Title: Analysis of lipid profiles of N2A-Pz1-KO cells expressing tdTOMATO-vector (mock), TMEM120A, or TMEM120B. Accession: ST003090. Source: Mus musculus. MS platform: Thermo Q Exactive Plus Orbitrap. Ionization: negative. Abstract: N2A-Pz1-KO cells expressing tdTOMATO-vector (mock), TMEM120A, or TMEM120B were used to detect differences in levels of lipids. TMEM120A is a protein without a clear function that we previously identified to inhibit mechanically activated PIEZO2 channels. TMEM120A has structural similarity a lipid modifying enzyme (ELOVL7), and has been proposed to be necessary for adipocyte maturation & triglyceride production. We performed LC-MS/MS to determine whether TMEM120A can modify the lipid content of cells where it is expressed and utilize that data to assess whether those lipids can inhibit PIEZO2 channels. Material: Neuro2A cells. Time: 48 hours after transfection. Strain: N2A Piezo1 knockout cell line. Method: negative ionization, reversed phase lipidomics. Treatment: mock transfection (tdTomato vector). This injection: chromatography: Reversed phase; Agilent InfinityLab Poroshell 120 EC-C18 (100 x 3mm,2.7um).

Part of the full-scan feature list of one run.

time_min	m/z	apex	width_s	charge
8.45	619.289	4.0e6	18	1
8.46	595.288	4.7e5	18	1
8.48	520.268	4.1e5	19	1
8.49	544.267	3.8e5	17	-
8.49	568.268	8.8e5	16	-
8.50	293.179	1.4e6	13	1
8.53	326.187	8.7e5	6	1
8.56	526.315	5.8e6	11	1
8.57	325.184	4.9e6	16	1
8.57	608.318	4.4e5	12	-
8.67	571.288	1.4e6	11	1
8.68	269.212	6.4e5	47	1
8.68	424.247	6.0e5	11	1
8.68	295.228	6.6e5	18	1
8.69	570.284	7.3e5	19	-
8.72	496.268	4.9e5	12	-
8.77	546.283	4.0e5	16	1
8.78	653.301	1.1e6	11	1
8.78	337.205	4.1e5	12	-
8.79	526.278	3.9e5	24	-
8.80	552.330	9.0e6	21	1
8.80	498.262	3.4e6	11	1
8.81	634.334	6.4e5	21	1
8.83	483.272	9.5e5	11	1
8.84	554.337	4.5e5	20	1
8.85	621.304	1.7e6	18	1
8.85	271.228	4.8e5	52	1
8.85	307.195	4.7e5	13	1
8.86	597.304	9.1e6	12	1
8.86	679.309	4.0e5	11	1
8.89	522.283	4.3e6	20	1
8.89	474.262	1.0e6	17	-
8.90	450.262	1.1e7	13	1
8.90	250.145	2.9e6	12	1
8.90	532.265	7.8e5	12	-
8.91	277.144	3.8e5	13	1
8.94	339.200	2.7e6	17	1
8.97	540.330	1.4e6	10	-
9.00	509.288	2.9e6	13	1
9.00	409.236	8.3e5	15	1
9.00	541.333	3.9e5	11	1
9.03	217.003	5.6e5	9	-
9.11	602.346	1.6e6	19	-
9.13	578.346	2.0e6	22	1
9.13	626.346	5.5e5	11	-
9.13	217.003	5.5e5	9	-
9.14	299.223	5.9e5	12	-
9.14	603.349	4.8e5	20	-
9.17	623.320	1.6e6	18	1
9.18	435.251	1.4e6	16	1
9.23	500.278	3.1e7	11	1
9.23	524.278	8.7e6	18	1
9.23	582.281	1.5e6	19	1
9.23	606.281	4.1e5	18	-
9.24	476.278	1.6e7	12	1
9.24	558.281	7.6e5	13	-
9.24	249.149	6.3e5	12	-
9.25	299.259	3.9e5	34	1
9.25	395.247	3.8e5	9	1
9.26	219.028	4.4e5	2	1
9.32	464.278	1.0e6	13	1
9.36	628.362	5.2e5	11	1
9.36	217.035	4.1e5	36	-
9.37	217.003	5.7e5	12	-
9.38	395.257	4.3e5	13	1
9.39	636.349	1.4e6	12	1
9.39	219.028	4.7e5	2	-
9.40	264.160	1.3e6	19	1
9.41	554.346	3.0e7	11	1
9.41	1049.680	4.0e5	6	1
9.42	540.330	7.0e5	10	1
9.43	599.320	1.2e7	11	1
9.43	227.054	4.4e5	26	1
9.44	604.361	8.8e5	10	-
9.45	1075.698	4.8e5	9	1
9.46	473.282	3.2e6	12	-
9.46	213.186	1.1e6	13	-
9.47	526.293	9.0e6	11	1
9.49	474.286	9.7e5	12	-
9.49	281.173	6.5e5	10	1
9.50	524.299	5.3e6	12	1
9.50	337.238	4.8e5	11	1
9.51	305.195	7.7e5	11	1
9.51	304.198	3.8e5	11	1
9.53	452.278	3.4e6	11	1
9.53	200.174	1.4e6	11	-
9.56	297.243	9.2e5	31	-
9.56	584.296	4.9e5	20	-
9.58	502.293	1.3e7	19	1
9.58	625.336	7.9e5	12	-
9.58	333.220	4.0e5	12	1
9.60	511.304	1.0e6	10	1
9.60	269.212	6.9e5	11	1
9.61	227.054	4.1e5	9	-
9.63	580.362	3.5e7	12	1
9.63	587.405	3.1e6	11	1
9.63	1101.713	5.3e5	8	1
9.63	217.003	4.1e5	9	-
9.64	566.346	7.1e5	11	1
9.65	662.364	1.6e6	11	1
9.67	217.003	4.2e5	5	-
9.68	506.325	4.0e5	12	-
9.69	743.399	4.3e5	10	1
9.69	550.314	3.9e5	19	-
9.70	490.293	5.2e5	11	1
9.73	999.645	1.1e6	14	1
9.73	485.337	1.1e6	11	1
9.73	227.054	5.0e5	88	-
9.75	478.294	6.5e7	12	1
9.75	957.599	1.2e6	8	1
9.76	560.297	2.4e6	15	-
9.76	642.300	5.1e5	18	-
9.77	211.134	5.4e5	5	-
9.78	585.340	5.7e5	11	1
9.80	561.300	6.6e5	16	-
9.80	211.134	5.1e5	7	-
9.82	437.267	6.9e5	15	-
9.83	540.366	9.3e6	11	1
9.83	552.309	4.7e5	10	-
9.84	622.370	4.8e5	13	-
9.87	614.404	1.2e6	11	1
9.87	227.202	3.7e5	10	-
9.90	529.313	1.3e6	11	1
9.93	528.309	4.3e6	12	-
9.94	225.186	4.1e5	20	1
9.96	438.299	2.2e6	11	1
9.97	606.377	7.0e5	20	1
9.98	211.134	7.8e5	11	-
10.03	566.383	3.1e6	12	1
10.11	504.309	7.1e6	20	1
10.12	586.312	5.0e5	13	1
10.17	464.315	5.8e5	13	-
10.17	492.309	3.8e5	13	1
10.18	695.313	2.7e6	11	1
10.20	299.202	5.1e5	12	1
10.22	437.291	6.0e5	11	1
10.25	239.202	1.0e6	13	1
10.26	241.217	2.0e6	12	1
10.30	582.378	1.2e7	12	1
10.31	664.380	9.1e5	11	1
10.41	218.031	1.1e6	95	-
10.42	480.309	6.9e6	11	1
10.43	754.490	1.2e6	11	1
10.44	530.325	1.3e6	11	1
10.44	219.028	8.5e5	80	-
10.44	562.313	4.8e5	11	-
10.46	608.393	3.4e6	13	1
10.47	217.035	5.3e5	72	-
10.47	333.226	4.5e5	10	1
10.48	227.202	1.3e7	10	1
10.49	309.205	5.3e5	11	-
10.56	389.291	2.2e6	11	1
10.57	277.217	3.6e6	12	1
10.57	507.328	2.7e6	16	-
10.57	301.217	2.1e6	11	1
10.60	506.325	9.9e6	16	-
10.60	780.505	4.5e5	13	1
10.64	508.331	4.5e5	15	-
10.66	588.328	7.6e5	16	1
10.73	568.398	3.8e6	11	1
10.76	422.350	4.5e5	10	1
10.79	415.306	2.2e6	11	1
10.79	358.245	5.1e5	12	-
10.79	253.217	2.3e7	14	1
10.80	335.220	9.7e5	14	1
10.81	359.242	1.0e6	13	1
10.81	307.228	7.0e5	11	1
10.81	315.235	5.0e5	13	-
10.82	449.348	4.0e6	10	1
10.83	465.304	9.0e5	10	1
10.85	532.340	1.4e6	13	1
10.86	466.330	1.6e6	11	1
10.92	223.020	4.4e5	69	-
10.95	203.033	5.6e5	67	-
10.96	241.217	4.8e6	11	1
11.00	475.364	7.6e5	12	-
11.00	409.236	4.1e5	11	-
11.01	327.233	8.1e6	10	1
11.02	433.257	6.9e5	9	-
11.05	303.233	2.9e7	10	1
11.05	385.257	2.3e6	12	-
11.05	409.257	2.2e6	10	1
11.05	385.236	1.3e6	11	1
11.05	384.261	1.2e6	11	1
11.05	279.233	5.8e7	11	1
11.05	361.236	2.4e6	12	1
11.05	408.261	1.1e6	10	-
11.05	341.250	1.1e6	11	1
11.05	443.239	7.1e5	12	-
11.05	375.221	5.8e5	10	-
11.08	386.261	5.2e5	10	1
11.15	610.409	4.7e5	11	1
11.19	267.233	2.0e6	15	1
11.22	782.521	4.6e5	11	1
11.24	305.023	6.1e5	84	1
11.25	329.248	5.6e6	15	1
11.26	435.273	3.8e5	9	1
11.30	411.252	3.7e5	11	-
11.33	203.033	6.8e5	16	-
11.34	218.032	5.2e5	5	-
